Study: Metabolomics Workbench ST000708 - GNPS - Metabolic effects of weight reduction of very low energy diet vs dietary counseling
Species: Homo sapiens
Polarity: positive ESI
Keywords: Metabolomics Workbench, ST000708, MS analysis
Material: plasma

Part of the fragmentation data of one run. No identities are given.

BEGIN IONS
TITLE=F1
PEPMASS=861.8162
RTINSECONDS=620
339.290 8
340.290 4
537.489 4
538.488 7
560.474 5
561.487 42
562.490 82
563.500 54
564.505 100
565.519 10
566.519 19
573.486 9
574.491 21
575.503 27
576.504 53
577.519 5
578.519 12
587.501 33
588.506 72
589.522 8
590.521 19
601.517 24
602.521 64
603.533 19
604.537 46
616.537 4
826.732 8
843.840 7
844.745 32
859.019 5
END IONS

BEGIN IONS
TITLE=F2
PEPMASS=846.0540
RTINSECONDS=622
237.238 21
265.273 23
548.569 65
563.502 82
564.570 17
573.482 17
589.604 51
827.717 100
827.762 40
828.696 80
828.783 60
828.848 60
END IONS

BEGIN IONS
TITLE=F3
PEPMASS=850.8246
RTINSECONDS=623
239.236 2
263.236 2
264.240 2
313.272 2
314.276 2
548.473 3
549.484 21
550.488 50
551.493 65
552.502 56
553.506 58
575.499 36
576.503 89
577.505 100
578.518 29
579.521 34
603.530 4
604.534 15
605.537 20
815.730 3
833.745 10
848.057 5
END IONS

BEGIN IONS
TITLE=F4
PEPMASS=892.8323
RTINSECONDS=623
88.113 24
575.386 2
575.504 3
576.527 3
577.502 4
577.541 1
579.515 1
579.543 3
589.514 1
605.545 2
619.554 1
636.496 1
827.658 2
832.735 1
857.697 2
857.733 2
875.833 1
890.013 1
892.824 100
END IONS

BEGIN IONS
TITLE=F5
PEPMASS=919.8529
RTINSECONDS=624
88.114 22
89.117 2
613.888 42
614.891 96
615.894 33
616.901 2
919.850 100
END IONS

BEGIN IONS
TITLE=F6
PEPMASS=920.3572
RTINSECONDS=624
613.892 17
614.895 45
615.899 52
616.899 3
920.356 100
END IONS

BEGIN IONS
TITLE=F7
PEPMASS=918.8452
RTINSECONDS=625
88.114 3
612.882 9
613.890 100
614.894 67
615.895 5
918.846 24
END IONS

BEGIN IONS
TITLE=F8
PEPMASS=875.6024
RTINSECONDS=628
263.237 5
264.240 2
265.253 3
313.273 5
314.277 2
339.290 3
340.292 2
551.504 4
552.505 7
573.490 4
574.491 10
575.502 61
576.505 90
577.517 60
578.520 90
579.534 4
580.535 7
601.518 63
602.521 100
603.534 8
604.536 16
840.753 7
858.761 34
872.987 7
END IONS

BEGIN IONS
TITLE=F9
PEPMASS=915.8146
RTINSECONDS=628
575.512 2
577.518 4
590.519 2
592.532 2
594.543 2
599.504 3
601.517 10
602.508 2
603.536 6
605.555 3
609.859 2
610.878 18
611.877 79
612.882 72
613.884 32
614.895 4
615.512 2
616.529 4
617.544 3
618.560 4
627.536 5
635.655 2
897.887 5
898.772 6
898.798 2
900.798 3
915.814 100
END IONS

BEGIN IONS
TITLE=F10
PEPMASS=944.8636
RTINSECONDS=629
88.114 12
100.114 1
603.523 1
927.855 1
944.858 100
END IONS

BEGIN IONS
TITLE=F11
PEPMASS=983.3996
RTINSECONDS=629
88.114 17
100.111 3
603.535 7
677.504 8
882.765 63
923.733 9
983.387 100
983.410 48
END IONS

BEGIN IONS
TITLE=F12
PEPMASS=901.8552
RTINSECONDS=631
263.236 2
265.253 2
289.252 4
313.272 4
315.268 2
339.289 6
340.293 3
551.502 12
552.505 19
575.501 3
576.505 6
577.518 28
578.521 47
579.533 3
580.531 6
599.501 15
600.506 32
601.517 52
602.520 100
603.534 39
604.536 76
605.547 9
606.552 17
627.532 28
628.536 61
866.763 12
883.861 3
884.776 64
898.922 6
END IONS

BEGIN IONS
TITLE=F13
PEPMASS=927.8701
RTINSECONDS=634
203.179 4
287.235 6
313.273 6
315.267 7
316.269 4
339.287 8
340.292 4
341.304 5
552.504 3
577.516 36
578.520 55
579.531 6
580.537 10
603.530 23
604.532 46
605.547 30
606.552 55
625.519 14
626.519 32
627.532 37
628.535 80
630.550 8
653.547 28
654.551 71
892.774 9
909.889 4
910.790 100
924.855 7
END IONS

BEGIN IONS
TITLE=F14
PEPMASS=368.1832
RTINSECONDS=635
145.103 72
256.232 26
260.243 13
333.276 73
351.237 30
368.188 100
END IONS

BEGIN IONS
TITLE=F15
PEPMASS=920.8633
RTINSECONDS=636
88.114 20
577.521 2
578.525 2
603.530 1
917.906 1
920.862 100
END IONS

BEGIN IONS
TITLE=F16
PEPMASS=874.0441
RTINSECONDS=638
313.274 4
393.387 4
529.410 9
544.507 5
574.469 7
574.496 20
574.532 10
574.593 16
575.494 98
576.499 100
576.534 20
576.606 7
577.512 36
578.499 25
591.504 31
591.539 28
599.507 48
600.502 43
600.597 21
601.559 13
602.539 5
603.540 38
617.511 25
855.730 15
856.746 94
856.847 10
856.862 8
END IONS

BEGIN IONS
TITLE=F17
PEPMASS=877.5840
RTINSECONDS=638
265.252 4
313.272 2
575.502 22
576.505 37
577.516 77
578.519 100
579.532 21
580.535 34
603.532 60
604.535 89
605.549 3
606.550 6
860.775 12
875.000 6
END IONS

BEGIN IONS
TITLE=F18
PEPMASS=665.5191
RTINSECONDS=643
233.229 3
243.208 3
369.349 100
370.364 21
385.350 4
605.268 7
630.533 27
647.588 10
648.447 10
END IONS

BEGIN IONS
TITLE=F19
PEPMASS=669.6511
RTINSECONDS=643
147.116 3
148.120 2
161.132 2
162.135 2
244.216 2
369.351 25
370.355 82
371.359 100
372.363 49
END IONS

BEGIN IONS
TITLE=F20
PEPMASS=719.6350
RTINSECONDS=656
135.114 2
147.118 3
161.137 4
163.146 1
175.151 1
184.069 1
203.180 1
215.172 1
217.193 1
219.205 2
229.200 1
243.216 1
257.238 2
259.238 1
287.284 2
290.286 1
369.351 41
370.348 4
370.375 1
463.326 1
578.538 2
604.540 4
659.616 6
702.708 1
702.739 2
719.627 100
END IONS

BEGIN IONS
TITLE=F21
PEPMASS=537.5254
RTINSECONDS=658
71.092 28
281.049 55
520.141 100
END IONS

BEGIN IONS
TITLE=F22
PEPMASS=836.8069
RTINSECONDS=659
184.071 5
535.514 3
537.427 2
537.519 52
551.519 8
563.490 2
563.535 100
563.596 5
565.551 10
577.512 29
591.564 9
819.770 17
819.802 3
834.257 3
836.800 34
END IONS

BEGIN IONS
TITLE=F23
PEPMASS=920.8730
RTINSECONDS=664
537.489 1
551.509 1
565.501 1
565.522 1
577.519 6
578.521 1
579.525 2
591.529 3
593.551 3
605.550 7
605.586 1
607.565 2
619.563 12
620.574 1
621.581 13
633.582 7
646.569 1
647.599 13
649.619 1
661.596 1
661.625 1
675.628 1
917.853 1
917.930 1
920.860 100
END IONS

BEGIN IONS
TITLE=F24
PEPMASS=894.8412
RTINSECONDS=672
193.025 1
369.352 2
495.428 4
509.469 2
523.474 1
564.515 1
579.519 5
579.543 14
593.531 3
593.555 6
594.573 2
607.569 32
620.606 2
621.572 6
621.594 5
623.563 1
635.586 1
649.605 4
649.633 3
829.636 2
829.663 1
829.689 1
859.666 1
859.718 3
859.836 1
877.724 1
894.845 100
END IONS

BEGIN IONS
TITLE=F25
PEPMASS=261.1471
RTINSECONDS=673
57.039 4
98.976 71
99.978 16
139.999 13
141.003 19
158.998 100
159.036 38
160.003 28
160.033 21
160.094 21
191.103 8
226.171 25
226.204 16
244.120 34
244.152 26
END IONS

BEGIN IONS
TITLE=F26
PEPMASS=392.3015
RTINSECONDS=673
57.073 2
71.088 3
149.023 100
150.026 53
167.034 12
168.037 6
262.153 2
279.160 4
280.162 7
END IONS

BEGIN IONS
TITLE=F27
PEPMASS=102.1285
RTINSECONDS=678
58.068 12
60.048 91
60.084 25
72.083 3
74.099 8
102.129 100
END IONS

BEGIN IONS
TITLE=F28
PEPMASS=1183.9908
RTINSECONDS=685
289.289 1
369.359 1
429.370 17
430.378 2
445.366 17
446.381 1
503.423 1
504.427 1
884.767 1
1107.923 1
1118.838 1
1132.784 1
1148.778 1
1148.828 1
1154.111 1
1180.185 1
1183.994 100
END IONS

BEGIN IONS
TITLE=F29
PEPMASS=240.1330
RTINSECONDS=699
84.082 3
85.042 31
114.032 2
115.014 2
127.087 63
149.024 3
156.077 3
164.076 1
171.082 1
180.978 2
181.098 2
198.089 8
198.123 6
223.103 2
223.117 2
240.135 100
END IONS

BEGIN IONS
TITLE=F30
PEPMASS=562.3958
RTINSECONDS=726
88.114 29
562.398 100
END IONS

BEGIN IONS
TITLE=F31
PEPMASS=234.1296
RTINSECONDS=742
55.058 2
83.050 5
105.028 3
111.043 7
113.951 19
114.947 2
131.961 10
155.070 18
155.997 3
173.080 25
174.007 14
199.097 6
217.106 100
234.133 12
END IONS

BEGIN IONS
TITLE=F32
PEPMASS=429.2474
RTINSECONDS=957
88.113 8
102.128 8
165.092 11
325.001 11
341.016 17
346.978 17
368.984 26
383.331 100
412.304 6
END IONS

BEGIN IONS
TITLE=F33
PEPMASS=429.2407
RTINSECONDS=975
88.115 1
102.127 4
147.066 1
165.091 6
341.003 3
383.330 27
383.353 6
429.240 100
END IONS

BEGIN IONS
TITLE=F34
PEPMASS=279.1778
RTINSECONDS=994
54.989 3
98.976 100
121.029 3
149.023 71
158.997 39
159.033 64
167.035 2
173.052 3
201.046 29
205.086 6
219.054 18
219.091 17
END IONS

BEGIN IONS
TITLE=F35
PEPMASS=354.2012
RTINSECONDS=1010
59.051 24
84.083 5
87.044 14
88.114 9
102.090 6
103.075 15
117.094 13
127.086 3
135.116 4
175.133 23
186.994 8
199.134 3
210.124 11
252.169 19
252.187 6
253.119 9
273.260 16
291.268 6
309.235 15
312.160 9
312.193 26
319.263 26
337.184 6
337.221 100
337.253 9
337.309 4
END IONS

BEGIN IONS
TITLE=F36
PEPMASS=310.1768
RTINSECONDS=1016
84.084 3
88.114 4
101.059 20
127.087 6
142.025 3
155.082 3
155.114 3
166.120 5
167.080 2
181.062 2
191.108 5
197.128 4
209.091 2
209.121 7
223.108 3
226.087 9
237.113 12
250.175 4
251.138 2
265.174 5
265.188 4
265.983 4
268.126 14
268.173 5
275.157 7
275.196 4
293.184 88
293.217 3
293.239 6
310.177 100
END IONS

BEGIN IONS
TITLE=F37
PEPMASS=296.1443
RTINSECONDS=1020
59.052 5
84.082 6
85.040 3
86.062 3
87.046 3
88.077 12
127.085 5
149.023 100
152.041 2
153.031 5
153.064 3
163.104 3
166.009 36
167.031 3
167.076 5
167.085 5
170.091 8
171.077 5
184.019 36
195.068 4
195.115 10
205.088 13
212.097 8
212.138 6
213.122 9
236.142 10
236.175 2
237.127 2
240.080 22
251.185 8
254.117 3
254.153 20
254.189 5
261.174 3
279.172 48
279.237 3
END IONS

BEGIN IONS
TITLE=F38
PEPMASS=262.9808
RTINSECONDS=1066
82.999 13
98.978 1
101.009 18
101.950 2
104.993 41
105.028 1
142.975 2
143.020 8
143.056 24
161.025 1
162.008 2
179.051 1
180.957 1
180.979 6
181.013 1
203.034 1
203.078 9
203.112 17
204.978 1
262.981 100
END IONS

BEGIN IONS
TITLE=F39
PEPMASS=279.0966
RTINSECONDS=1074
54.989 1
98.976 49
99.012 2
121.029 3
136.922 3
149.024 59
157.053 2
158.904 2
158.996 22
159.033 33
159.069 2
171.036 1
173.052 4
177.949 2
201.047 42
205.086 6
218.925 3
219.055 9
219.090 8
279.093 100
END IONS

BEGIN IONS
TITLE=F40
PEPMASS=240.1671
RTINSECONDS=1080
84.083 3
85.041 52
127.087 100
138.969 2
149.023 6
156.075 3
177.055 2
198.088 11
198.122 8
223.112 4
223.154 2
END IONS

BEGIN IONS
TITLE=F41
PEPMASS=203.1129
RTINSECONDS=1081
82.999 100
83.032 2
98.974 3
101.009 61
101.951 6
102.091 11
111.006 7
119.015 2
125.021 3
143.021 19
143.055 89
143.106 3
161.066 4
161.095 2
161.966 4
170.114 3
186.071 3
186.114 2
203.112 28
END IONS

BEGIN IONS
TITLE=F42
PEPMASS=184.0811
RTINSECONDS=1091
58.066 4
82.999 100
84.080 4
85.055 4
101.009 45
101.071 2
101.106 3
101.116 4
101.950 10
101.973 4
111.004 8
124.024 68
124.984 6
125.023 2
125.108 4
129.064 4
141.072 2
142.059 5
142.088 8
142.114 6
142.980 7
142.991 3
143.023 5
143.055 52
149.031 2
161.063 5
167.073 6
167.108 3
184.080 43
END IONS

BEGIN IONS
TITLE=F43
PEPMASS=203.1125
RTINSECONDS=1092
60.046 5
82.999 100
101.008 74
101.951 8
102.092 18
111.005 4
119.022 3
123.081 3
128.958 3
129.068 3
133.072 2
142.081 2
142.971 2
142.981 4
143.019 20
143.055 84
155.089 2
161.066 6
161.095 3
161.976 3
162.010 4
203.112 32
END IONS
